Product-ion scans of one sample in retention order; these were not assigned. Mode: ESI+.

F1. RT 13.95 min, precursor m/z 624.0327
mz = { 331.954, 393.968, 455.986, 475.991, 477.987, 540.004, 558.015, 622.028 };
i = { 4, 4, 4, 3, 5, 16, 4, 100 };

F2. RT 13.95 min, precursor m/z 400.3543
mz = { 115.965, 117.958, 143.020, 172.131, 183.120, 256.961, 333.191, 385.332, 398.303, 400.354 };
i = { 10, 10, 8, 17, 8, 8, 11, 8, 9, 100 };

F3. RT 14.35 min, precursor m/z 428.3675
mz = { 158.956, 171.959, 178.991, 200.988, 203.050, 220.823, 226.942, 227.021, 256.075, 428.370 };
i = { 9, 7, 8, 7, 8, 8, 9, 8, 9, 100 };

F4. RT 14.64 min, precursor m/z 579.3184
mz = { 216.923, 256.052, 328.218, 351.225, 374.266, 409.100, 453.211, 511.103, 515.332, 579.319 };
i = { 15, 14, 15, 12, 13, 12, 16, 13, 12, 100 };

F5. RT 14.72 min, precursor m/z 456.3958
mz = { 103.974, 118.043, 131.979, 209.999, 213.086, 255.044, 330.200, 426.335, 440.328, 456.397 };
i = { 11, 11, 10, 10, 11, 18, 10, 14, 13, 100 };

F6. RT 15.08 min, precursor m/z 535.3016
mz = { 157.034, 228.021, 288.933, 319.101, 329.149, 331.175, 493.215, 521.722, 533.364, 535.299 };
i = { 10, 8, 9, 10, 13, 8, 9, 10, 9, 100 };

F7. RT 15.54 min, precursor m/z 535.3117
mz = { 141.049, 160.031, 207.997, 365.144, 366.161, 497.362, 510.224, 533.367, 533.483, 535.314 };
i = { 17, 13, 13, 20, 16, 13, 15, 13, 17, 100 };

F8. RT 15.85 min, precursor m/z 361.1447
mz = { 116.052, 158.964, 168.037, 226.949, 261.227, 287.163, 315.128, 359.203, 359.228, 361.147 };
i = { 29, 100, 13, 21, 14, 13, 11, 12, 20, 37 };

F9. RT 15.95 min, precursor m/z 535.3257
mz = { 158.968, 162.056, 301.210, 361.797, 381.279, 487.370, 500.997, 533.335, 533.475, 535.326 };
i = { 15, 10, 17, 11, 10, 10, 11, 22, 10, 100 };

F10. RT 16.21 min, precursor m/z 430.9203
mz = { 90.978, 158.966, 159.001, 160.061, 179.982, 182.898, 226.953, 228.960, 294.946, 324.191 };
i = { 25, 100, 13, 11, 11, 21, 52, 16, 28, 13 };

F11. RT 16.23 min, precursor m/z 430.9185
mz = { 90.976, 129.089, 158.966, 159.969, 164.105, 226.953, 268.064, 268.965, 294.947, 361.067 };
i = { 6, 5, 100, 14, 4, 34, 5, 4, 4, 5 };

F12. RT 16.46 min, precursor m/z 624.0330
mz = { 393.970, 455.988, 475.993, 477.989, 540.005, 558.016, 622.029 };
i = { 4, 4, 3, 6, 13, 4, 100 };

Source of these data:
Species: Homo sapiens
MS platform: maXis
Material: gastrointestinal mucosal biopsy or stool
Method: aqueous extract, maXis
Data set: Human dataset
Keywords: Human, Gastrointestinal tract
MassIVE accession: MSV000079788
